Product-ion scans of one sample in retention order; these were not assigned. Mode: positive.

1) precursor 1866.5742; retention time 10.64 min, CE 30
120.4399:8 147.5098:8 196.1437:8 215.5087:7 297.4885:8 304.2026:35 931.7766:84 932.7751:69 942.4437:8 957.7838:93 958.7881:100 983.8000:39 984.8002:25 1180.9612:8

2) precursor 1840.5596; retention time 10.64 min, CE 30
95.0858:4 103.6367:4 214.3586:4 304.2211:14 647.5060:4 648.5072:4 649.5185:5 905.7595:21 906.7501:18 931.7726:100 932.7739:93 957.7809:27 958.7961:28 1626.7426:4

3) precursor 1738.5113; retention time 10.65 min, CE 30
95.0857:4 103.6380:4 304.1857:5 304.2247:13 713.8726:4 829.7199:12 830.7250:6 855.7407:4 856.7430:11 905.7603:34 906.7633:34 931.7741:76 932.7746:100 1726.2008:3

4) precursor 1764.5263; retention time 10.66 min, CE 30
95.0851:5 229.0280:4 304.2188:25 647.5005:6 655.4677:4 855.7357:24 856.7361:27 905.7426:6 906.7480:19 931.7722:100 932.7755:94 957.7885:33 958.7896:41 1113.0651:4

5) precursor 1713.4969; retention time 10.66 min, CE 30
87.3885:4 106.2379:4 304.2065:24 306.1409:4 351.6400:4 438.3932:4 621.4864:6 649.5117:4 713.9675:6 829.7233:19 830.7271:6 905.7559:100 906.7594:94

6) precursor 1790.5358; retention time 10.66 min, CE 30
81.0450:7 105.1712:8 213.8235:7 304.2010:34 306.7169:7 855.7383:11 881.7534:13 905.7483:29 906.7643:53 907.7544:30 931.7706:100 957.7842:93 983.7889:30

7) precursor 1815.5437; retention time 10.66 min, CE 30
304.2178:35 406.7806:7 553.6962:6 566.3336:6 716.7933:6 763.8332:7 905.7572:79 906.7574:82 931.7713:100 932.7740:88 961.8139:7 1345.6387:7 1636.7610:7 1643.6936:6

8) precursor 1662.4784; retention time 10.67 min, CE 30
95.0789:3 95.0854:5 304.1909:7 304.2341:5 551.5046:8 573.4847:10 574.4872:3 577.5186:6 599.5002:7 829.7225:48 830.7310:47 855.7411:90 856.7437:100 856.9308:3

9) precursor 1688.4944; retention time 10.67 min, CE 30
95.0788:3 95.0857:7 304.2193:9 551.5005:5 577.5182:8 599.5039:11 600.5036:3 713.6873:3 829.7235:14 830.7258:12 855.7407:96 856.7444:100 881.7578:35 882.7598:36

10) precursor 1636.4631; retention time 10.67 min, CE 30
85.0222:4 95.0853:4 107.8914:4 270.4171:4 304.1863:8 304.2267:15 551.5011:8 552.5023:7 573.4851:7 574.4865:5 710.9542:6 829.5539:5 829.7272:100 830.7301:87

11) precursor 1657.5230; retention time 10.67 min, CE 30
71.0857:6 81.0700:6 83.0855:5 85.1011:6 95.0855:10 109.1008:6 239.2362:6 304.2097:35 418.5531:5 551.5036:100 552.5043:44 577.5193:53 578.5206:27 713.7526:7

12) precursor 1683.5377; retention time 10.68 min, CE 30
71.0854:14 81.0700:19 83.0854:12 85.1010:12 95.0857:25 97.1010:8 109.1008:11 239.2373:10 304.2085:16 551.5035:68 552.5081:39 577.5187:100 578.5222:55 603.5304:10

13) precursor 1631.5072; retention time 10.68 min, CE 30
73.4275:15 75.7278:13 75.7704:13 78.1842:15 96.0535:13 124.5342:14 304.1960:51 551.5007:100 552.5033:27 704.9559:14 1498.2654:16

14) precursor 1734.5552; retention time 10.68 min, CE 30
81.0700:26 95.0852:19 203.1791:21 251.7415:17 301.9932:18 304.2119:100 309.8552:15 551.5057:57 552.5090:30 577.5178:59 579.5296:21 580.5395:20 605.5499:24 713.8735:24

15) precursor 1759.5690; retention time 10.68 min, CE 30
71.0856:21 81.0697:28 95.0855:40 109.1006:32 121.1010:23 203.1797:35 304.1830:28 304.2254:88 551.5029:66 577.5173:100 578.5207:22 605.5498:73 606.5547:35 713.8561:30

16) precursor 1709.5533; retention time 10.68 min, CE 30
71.0856:12 81.0700:16 83.0855:16 85.1010:10 95.0855:24 97.1015:11 109.1011:14 265.2526:7 551.5029:30 552.5111:13 577.5189:100 578.5234:51 603.5342:31 604.5399:16

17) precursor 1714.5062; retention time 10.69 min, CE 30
81.0699:5 83.0856:4 95.0843:8 109.1012:4 577.5187:10 578.5237:5 599.5004:11 600.5022:6 855.7407:69 856.7438:67 881.7565:98 882.7597:100 907.7700:6 908.7809:7

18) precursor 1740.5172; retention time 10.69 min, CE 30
95.0853:5 97.9686:3 577.5195:6 599.4991:10 603.5331:5 625.5157:6 855.7396:16 881.7562:100 905.7586:4 906.7631:6 907.7711:34 931.7783:3 932.7755:6 933.7862:4

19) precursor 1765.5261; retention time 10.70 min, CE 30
304.1933:9 304.2336:4 627.5256:3 649.5157:3 714.0568:3 855.7432:21 856.7451:21 881.7515:3 882.7666:4 905.7593:21 906.7620:19 931.7723:91 932.7752:100 958.7898:5

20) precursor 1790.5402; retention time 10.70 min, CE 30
103.6374:5 304.2034:17 649.5268:4 649.9989:4 711.0167:4 855.7512:4 881.7559:32 882.7635:27 906.7551:5 931.7711:80 932.7759:100 957.7817:25 958.7952:23 1069.6318:4

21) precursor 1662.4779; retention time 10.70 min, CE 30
71.0855:6 81.0699:7 83.0853:6 95.0855:9 109.1008:7 304.2243:6 551.5020:12 573.4831:13 574.4891:6 599.4979:10 829.7261:52 830.7287:50 855.7397:97 856.7438:100

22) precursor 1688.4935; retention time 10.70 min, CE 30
81.0700:4 95.0855:8 551.5024:6 573.4843:7 577.5194:10 578.5217:5 599.5010:12 600.5040:6 829.7247:13 830.7286:11 855.7408:100 856.7439:100 881.7564:33 882.7599:34

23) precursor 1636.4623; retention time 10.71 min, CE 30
94.2023:7 118.2985:6 304.1987:30 545.3394:6 701.7173:7 788.0237:8 829.7264:98 830.7279:100 1572.1361:7

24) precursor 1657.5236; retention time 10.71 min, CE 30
71.0856:17 81.0698:14 83.0856:15 95.0855:22 109.1008:6 123.1169:6 137.1325:6 239.2379:6 304.2117:23 551.5015:100 552.5065:58 577.5180:64 578.5243:35 713.8208:5

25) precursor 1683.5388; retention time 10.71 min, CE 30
71.0857:10 81.0700:12 83.0856:11 85.1012:7 95.0856:16 97.1013:6 109.1013:10 239.2373:8 551.5034:65 552.5068:33 577.5189:100 578.5222:54 603.5337:9 604.5417:6

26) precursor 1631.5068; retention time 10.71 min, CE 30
70.8814:18 101.2083:19 116.7821:17 150.9392:19 186.5371:20 304.1957:83 358.1636:18 440.3297:20 551.5026:100 552.5080:45 713.8931:33 846.2649:20 1077.5760:24

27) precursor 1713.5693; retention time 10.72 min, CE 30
71.0855:14 81.0698:17 85.1012:17 95.0856:19 304.2127:72 552.5092:21 577.5181:61 578.5227:100 579.5223:84 604.5352:15 605.5445:18 713.9156:14 988.8546:13 1339.8181:13

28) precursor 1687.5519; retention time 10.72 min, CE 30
71.0855:26 81.0700:17 85.1009:15 95.0853:55 109.1016:19 304.1922:31 304.2318:20 551.5021:43 552.5045:64 553.5089:49 554.5113:18 577.5167:61 578.5192:100 579.5275:83

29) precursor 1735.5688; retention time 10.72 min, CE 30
71.0856:7 81.0699:18 83.0855:14 95.0855:23 97.1012:10 109.1012:13 121.1012:8 135.1167:8 265.2524:9 551.5023:11 577.5187:100 578.5219:51 603.5343:74 604.5376:38

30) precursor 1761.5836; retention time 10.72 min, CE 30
81.0698:12 83.0854:11 95.0855:13 97.1010:7 109.1015:9 111.1170:5 121.1011:8 135.1169:5 265.2519:11 577.5188:50 578.5208:27 603.5341:100 604.5386:52 629.5444:6

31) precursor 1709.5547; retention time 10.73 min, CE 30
71.0855:10 81.0699:15 83.0856:14 85.1012:9 95.0855:23 97.1013:9 109.1012:13 265.2520:7 551.5030:28 552.5059:14 577.5182:100 578.5222:50 603.5336:30 604.5368:16

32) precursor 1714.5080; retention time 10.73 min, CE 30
81.0698:5 95.0856:8 577.5185:14 578.5223:6 599.5004:17 600.5031:9 603.5357:5 625.5157:5 855.7403:66 856.7440:62 881.7560:100 882.7590:100 907.7718:8 908.7762:11

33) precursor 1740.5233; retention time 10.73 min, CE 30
95.0854:8 577.5190:12 578.5219:6 599.5009:12 600.5032:7 603.5342:7 625.5161:12 626.5165:6 855.7394:21 856.7443:18 881.7562:100 882.7595:99 907.7728:41 908.7757:44

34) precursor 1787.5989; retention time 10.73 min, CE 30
81.0699:15 83.0855:7 93.0701:5 95.0853:20 97.1013:6 109.1015:10 135.1168:8 265.2534:6 304.2241:9 577.5181:8 579.4261:6 603.5342:100 604.5381:50 629.5497:9

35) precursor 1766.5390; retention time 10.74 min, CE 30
81.0699:9 83.0853:6 95.0855:9 577.5224:9 599.4982:9 603.5328:13 625.5152:19 626.5195:9 881.7562:72 882.7593:74 907.7714:100 908.7747:96 933.7806:7 934.7910:8

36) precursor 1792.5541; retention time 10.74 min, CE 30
81.0702:4 95.0855:4 100.9712:4 304.2270:11 603.5347:5 604.5400:4 625.5124:11 626.5180:5 881.7558:6 882.7527:11 907.7719:100 908.7745:98 933.7811:22 934.7906:30

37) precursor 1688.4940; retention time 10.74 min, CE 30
81.0699:6 95.0855:9 551.5019:7 573.4844:7 577.5189:12 578.5208:6 599.5003:14 600.5034:8 829.7277:10 830.7267:11 855.7407:100 856.7438:100 881.7556:33 882.7592:38

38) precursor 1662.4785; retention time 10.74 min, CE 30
71.0858:4 81.0700:4 83.0854:5 95.0852:11 122.4380:4 304.2198:16 551.4999:5 573.4879:5 599.5090:5 829.7240:51 830.7307:54 855.7407:82 856.7432:100 1523.4548:4

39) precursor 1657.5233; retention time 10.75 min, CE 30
88.0099:11 189.4829:14 304.2013:57 349.6996:13 354.6414:11 551.5034:100 552.5058:26 577.5173:55 578.5209:17 990.0995:11

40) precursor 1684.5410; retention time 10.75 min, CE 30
71.0856:12 81.0698:17 83.0856:12 85.1011:10 95.0855:23 97.1011:10 109.1014:12 239.2364:9 304.2249:7 551.5034:72 552.5089:32 577.5186:100 578.5224:52 603.5386:11

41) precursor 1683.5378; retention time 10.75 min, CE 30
71.0856:12 81.0699:12 83.0856:11 85.1011:7 95.0856:20 97.1013:9 109.1017:9 123.1165:5 239.2364:7 265.2523:5 304.2174:5 551.5034:66 577.5188:100 603.5374:8

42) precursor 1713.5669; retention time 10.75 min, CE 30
81.0695:20 95.0855:30 150.2480:17 284.0913:17 304.2069:95 320.3611:18 446.1105:16 552.5054:29 577.5157:55 578.5226:100 579.5214:88 580.5223:20 604.5348:26 1562.2704:20

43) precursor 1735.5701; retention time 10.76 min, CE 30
81.0699:18 83.0855:15 95.0855:20 97.1013:12 109.1012:15 121.1012:8 135.1165:8 265.2531:10 551.5026:12 575.5039:8 577.5182:100 578.5222:47 603.5341:77 604.5370:38

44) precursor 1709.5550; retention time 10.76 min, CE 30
71.0856:11 81.0699:19 83.0856:15 85.1013:11 95.0855:24 97.1012:11 109.1012:18 121.1015:9 551.5029:27 552.5064:13 577.5188:100 578.5225:47 603.5348:32 604.5356:17

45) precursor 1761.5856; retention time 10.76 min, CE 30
81.0699:31 83.0856:22 95.0855:34 97.1012:18 109.1012:20 121.1012:13 135.1166:13 265.2528:11 577.5190:56 578.5228:30 601.5225:11 603.5339:100 604.5370:55 605.5504:12

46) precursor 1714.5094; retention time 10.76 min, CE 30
71.0855:5 81.0701:6 95.0854:8 304.2113:6 577.5198:9 578.5168:6 599.4996:13 600.4997:8 855.7407:59 856.7433:58 881.7559:89 882.7587:100 907.7698:8 908.7708:9

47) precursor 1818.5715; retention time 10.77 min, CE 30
74.4184:5 107.7559:5 170.1471:5 304.1958:17 399.7237:5 651.5256:6 901.6613:5 907.7709:50 908.7733:65 933.6049:5 933.7908:100 934.6161:5 934.7914:92 1191.0704:6

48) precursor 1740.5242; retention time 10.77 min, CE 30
81.0698:3 95.0852:4 97.9686:4 98.0801:3 577.5173:4 599.5006:6 625.5154:5 626.5219:3 855.7391:17 856.7440:17 881.7559:100 882.7590:99 907.7718:39 908.7747:40

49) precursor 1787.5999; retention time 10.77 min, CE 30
81.0697:27 83.0858:16 95.0854:29 97.1013:13 109.1012:17 304.2006:12 577.5156:19 601.5197:24 603.5345:100 604.5374:54 605.5485:18 606.5538:11 629.5513:26 630.5532:13

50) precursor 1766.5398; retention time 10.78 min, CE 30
81.0699:6 95.0856:6 100.9705:3 577.5222:4 599.4999:5 603.5335:6 625.5174:9 626.5197:5 881.7562:69 882.7596:67 907.7721:88 908.7753:100 933.7885:7 934.7902:6

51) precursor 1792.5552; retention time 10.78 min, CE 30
81.0699:6 83.0855:4 95.0853:6 100.8589:4 100.9703:4 603.5334:5 625.5200:9 626.5186:4 881.7559:14 882.7588:12 907.7722:100 908.7755:95 933.7889:22 934.7902:26

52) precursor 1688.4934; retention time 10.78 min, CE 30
110.4313:6 119.6927:5 221.2749:7 304.2280:18 332.4052:5 710.9368:8 746.6397:8 829.7211:9 830.7196:9 855.7399:100 856.7437:94 881.7470:31 882.7549:35 1570.8466:6

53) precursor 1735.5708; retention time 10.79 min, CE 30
71.0853:23 81.0698:32 83.0853:25 95.0856:42 109.1009:24 121.1008:23 304.2192:31 575.5027:61 577.5204:100 578.5220:46 579.5327:39 580.5339:14 603.5345:100 604.5372:69

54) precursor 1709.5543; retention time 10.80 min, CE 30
77.5033:19 81.0698:21 83.0854:22 128.9543:19 253.9737:19 304.2118:96 520.0409:19 551.5027:23 575.5065:22 577.5151:100 578.5155:32 579.5280:34 603.5323:29 710.9460:22

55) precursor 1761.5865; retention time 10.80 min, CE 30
81.0700:47 83.0854:21 95.0857:46 109.1012:23 304.2112:39 575.5057:42 576.5016:12 577.5193:48 579.5318:28 601.5180:34 603.5332:100 604.5392:58 605.5485:29 606.5469:24

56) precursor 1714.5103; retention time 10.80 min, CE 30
78.8799:2 97.9690:4 187.0578:3 304.2031:13 304.2388:3 577.1680:3 597.4854:4 710.9185:4 855.7411:51 881.7563:100 907.7659:19

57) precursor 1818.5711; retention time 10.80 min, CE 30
81.0696:6 95.0852:5 304.2208:15 603.5317:4 623.4988:4 625.5219:6 651.5294:4 881.7429:4 907.7704:65 908.7741:65 933.7901:86 934.7895:100 959.7946:13 960.7998:11

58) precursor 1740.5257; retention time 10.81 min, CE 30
81.0697:8 95.0854:4 97.9695:3 304.1898:8 304.2326:7 625.5167:3 626.5138:3 714.0464:4 855.7417:16 856.7505:14 881.7563:100 882.7593:96 907.7691:42 908.7755:44

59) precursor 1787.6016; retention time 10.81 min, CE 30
81.0699:22 95.0854:65 97.1015:24 109.1013:21 121.1011:18 304.1948:41 304.2307:20 577.5182:19 601.5145:55 602.5184:24 603.5359:100 604.5374:83 605.5472:64 629.5449:20

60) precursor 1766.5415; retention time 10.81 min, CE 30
81.0699:7 95.0853:6 97.1009:3 304.1933:5 601.5110:3 623.5048:3 625.5127:9 626.5254:4 881.7562:77 882.7594:72 907.7719:93 908.7753:100 933.7881:10 934.7849:9

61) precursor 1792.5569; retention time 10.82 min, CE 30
81.0698:5 95.0855:3 100.9706:3 109.1012:2 304.2183:8 603.5355:2 623.5008:3 625.5180:5 881.7484:11 882.7560:14 907.7714:100 908.7747:93 933.7900:22 934.7874:29

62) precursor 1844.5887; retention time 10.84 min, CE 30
120.6439:7 168.7536:7 210.4490:7 238.2137:8 304.2187:35 623.3954:8 785.1194:9 907.7672:27 908.7725:14 933.7830:100 934.7938:89 959.7943:38 960.8024:35 1391.2107:8

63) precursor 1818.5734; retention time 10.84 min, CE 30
71.0858:4 95.0855:6 97.1009:5 304.1875:7 304.2299:14 627.5314:5 713.8571:5 882.7455:4 907.7682:58 908.7741:64 933.7883:89 934.7915:100 959.7944:12 960.8014:15

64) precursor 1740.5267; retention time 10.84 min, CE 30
206.9406:8 304.2139:37 404.8365:8 422.6285:8 710.9108:10 788.7773:8 855.7374:30 856.7430:13 881.7562:55 882.7548:47 907.7715:86 908.7762:100 934.7620:11 1630.2037:8

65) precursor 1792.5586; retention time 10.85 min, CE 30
95.0858:6 97.1010:5 304.2206:21 659.4617:5 713.9187:5 715.3076:5 881.7538:23 882.7565:24 907.7723:83 908.7756:100 933.7899:62 934.7908:62 960.7962:7 1047.7810:5

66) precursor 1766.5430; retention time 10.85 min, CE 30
86.9210:6 304.2054:24 392.0558:6 710.9427:6 855.7346:11 856.7398:11 881.7630:56 882.7598:50 907.7739:100 908.7771:88 933.7875:76 934.7911:63 1128.1532:6 1572.1058:6

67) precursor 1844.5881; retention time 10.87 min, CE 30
81.0699:3 109.1010:3 304.2242:15 651.5327:3 652.5310:3 677.5444:5 714.0555:3 907.7682:18 908.7650:15 933.7893:100 934.7894:83 959.8010:21 960.7984:27 1253.9404:4

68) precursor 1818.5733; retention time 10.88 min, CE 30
81.0702:6 134.3457:5 152.9175:5 177.7424:5 225.6260:5 225.9511:6 304.2101:32 726.5195:6 907.7745:71 908.7748:74 933.7900:99 934.7894:100 959.7900:21 960.7968:6

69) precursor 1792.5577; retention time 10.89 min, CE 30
92.6988:9 304.1924:26 304.2324:17 634.5911:10 757.6201:10 881.7463:17 882.7596:17 907.7689:92 908.7845:100 933.7756:75 934.7968:78 960.8245:10 1452.0372:11 1773.0416:12

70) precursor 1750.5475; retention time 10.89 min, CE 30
304.2060:32 439.6524:7 651.5300:7 839.7511:43 840.7468:42 865.7668:20 866.7626:9 907.7612:22 908.7688:26 933.7872:84 934.7907:100 959.8038:35 960.7980:23 1132.4213:6

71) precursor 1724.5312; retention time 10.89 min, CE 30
304.2259:26 710.9078:11 813.7323:14 814.7292:9 839.7484:15 840.7426:14 865.7461:10 882.7449:12 907.7795:63 908.7726:67 933.7837:77 934.7979:100 1300.7003:9 1498.7469:9

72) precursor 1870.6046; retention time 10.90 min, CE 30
110.2904:12 158.5588:10 194.1125:11 239.9738:10 304.1799:17 304.2173:65 474.9371:10 713.8881:13 933.7897:87 934.7857:77 959.8005:87 960.7999:100 986.8008:12 1662.2478:13

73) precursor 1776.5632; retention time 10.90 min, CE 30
221.4700:9 283.9028:9 304.2061:40 585.8091:9 677.5413:9 839.7391:14 840.7428:9 865.7519:31 866.7595:35 933.7872:79 934.7892:77 959.7987:68 960.8115:100 1030.9362:10

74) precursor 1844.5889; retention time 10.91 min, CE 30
81.4382:9 159.8712:12 164.1377:12 169.5384:10 304.2027:51 425.2266:12 710.8698:17 907.7623:18 933.7843:100 934.7928:99 959.7998:19 960.8112:26

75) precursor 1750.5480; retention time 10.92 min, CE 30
304.1898:29 304.2338:17 538.3190:10 659.3857:9 713.7126:26 839.7403:48 840.7457:44 865.7532:16 866.7758:10 907.7578:11 933.7917:100 934.7911:89 959.8044:28 960.7955:25

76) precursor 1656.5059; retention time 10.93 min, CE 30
96.5251:15 166.8500:13 223.3783:13 304.1880:21 304.2275:43 839.7482:90 840.7517:100 1094.8585:15

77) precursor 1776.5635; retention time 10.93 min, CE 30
157.3787:9 304.1870:20 304.2284:30 348.6928:11 773.7054:10 839.7426:46 840.7496:20 865.7520:16 866.7539:12 933.7842:34 934.7844:51 959.7992:77 960.8027:100 1450.0973:10

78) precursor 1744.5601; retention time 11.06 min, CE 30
71.0859:5 81.0700:4 95.0860:5 304.1998:14 599.5010:5 605.5463:7 627.5251:4 710.9380:5 857.7520:31 858.7567:22 883.7711:99 884.7762:100 909.7883:71 910.7919:75

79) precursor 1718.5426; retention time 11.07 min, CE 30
71.0856:7 81.0700:5 83.0854:6 85.1012:6 95.0855:10 109.1011:4 304.2038:10 579.5318:9 601.5150:7 627.5264:5 857.7556:56 858.7593:46 883.7728:97 884.7747:100

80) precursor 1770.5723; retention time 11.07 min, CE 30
71.0857:4 81.0697:8 83.0852:4 95.0854:9 109.1007:7 304.2144:12 599.4952:4 627.5280:4 883.7747:65 884.7740:61 909.7864:94 910.7916:100 935.8028:26 936.8060:25

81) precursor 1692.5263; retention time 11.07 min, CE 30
85.1013:4 95.0857:4 304.2193:14 487.5564:3 551.5020:4 579.5339:10 580.5403:4 601.5112:5 602.5242:3 687.0856:3 713.9161:4 857.7559:100 858.7584:94 1301.2670:3

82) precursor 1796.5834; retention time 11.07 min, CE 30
81.0699:10 95.0855:5 103.9743:3 304.2013:11 577.5131:3 627.5347:4 653.5457:3 710.9690:3 883.7712:30 884.7746:3 909.7880:100 933.8011:7 934.7875:15 935.8032:56

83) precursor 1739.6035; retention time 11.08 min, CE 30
71.0855:24 81.0699:24 83.0855:21 85.1011:20 95.0856:34 109.1010:18 304.2074:20 551.5030:25 577.5189:80 578.5184:31 579.5340:77 580.5380:37 605.5508:100 606.5565:45

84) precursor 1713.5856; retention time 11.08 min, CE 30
71.0856:25 81.0697:23 83.0855:22 85.1012:18 95.0857:28 304.2128:25 551.5016:40 552.5087:18 577.5201:43 578.5216:20 579.5354:100 580.5377:51 605.5520:45 606.5509:24

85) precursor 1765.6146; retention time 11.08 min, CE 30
81.0701:24 83.0856:19 95.0855:39 97.1014:20 109.1014:18 304.1995:22 577.5180:57 578.5178:31 579.5358:39 603.5382:27 605.5485:100 606.5546:66 631.5628:32 632.5700:23

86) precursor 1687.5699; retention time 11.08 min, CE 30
71.0857:9 81.0701:10 85.1012:11 95.0854:13 198.0467:6 215.3863:6 229.3905:7 304.2088:34 551.5023:49 552.5057:25 579.5347:100 580.5339:43 783.5514:7 1160.3699:7

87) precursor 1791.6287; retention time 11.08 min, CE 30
81.0698:35 83.0853:25 95.0852:48 97.1009:16 304.2076:51 577.5179:45 578.5225:27 579.5308:16 603.5341:61 604.5374:26 605.5508:100 606.5540:53 631.5663:73 632.5685:44

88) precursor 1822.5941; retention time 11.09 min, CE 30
73.6120:3 81.0697:5 97.4372:4 304.2121:22 603.5086:5 616.9711:4 710.9977:6 894.9150:5 909.7839:80 934.7821:8 935.8039:100 961.8229:7 1252.7279:4 1535.7719:5

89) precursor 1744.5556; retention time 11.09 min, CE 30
81.0699:4 95.0856:6 577.5209:5 579.5343:7 599.4982:8 601.5140:7 605.5518:8 627.5298:10 857.7560:15 858.7571:14 883.7719:99 884.7747:100 909.7871:40 910.7899:40

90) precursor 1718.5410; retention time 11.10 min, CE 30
71.0855:4 81.0700:4 95.0856:6 98.1926:4 109.1011:4 579.5328:7 580.5366:4 599.5002:5 601.5159:8 602.5180:5 857.7567:51 858.7597:49 883.7723:100 884.7750:99

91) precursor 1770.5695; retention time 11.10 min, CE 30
81.0700:7 95.0853:9 599.5056:7 605.5498:10 606.5513:6 625.5162:6 627.5325:11 628.5390:6 883.7723:67 884.7739:62 909.7870:100 910.7903:96 935.8020:11 936.8066:12

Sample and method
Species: Homo sapiens
Acquired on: Thermo Q Exactive HF hybrid Orbitrap
Material: iPSC-derived cardiomyocytes
Genotype: HADHA knockout
Treatment: fatty acid supplementation
Time: 6 days
Mass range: highmz
Method: reversed phase C18, positive mode
Dataset: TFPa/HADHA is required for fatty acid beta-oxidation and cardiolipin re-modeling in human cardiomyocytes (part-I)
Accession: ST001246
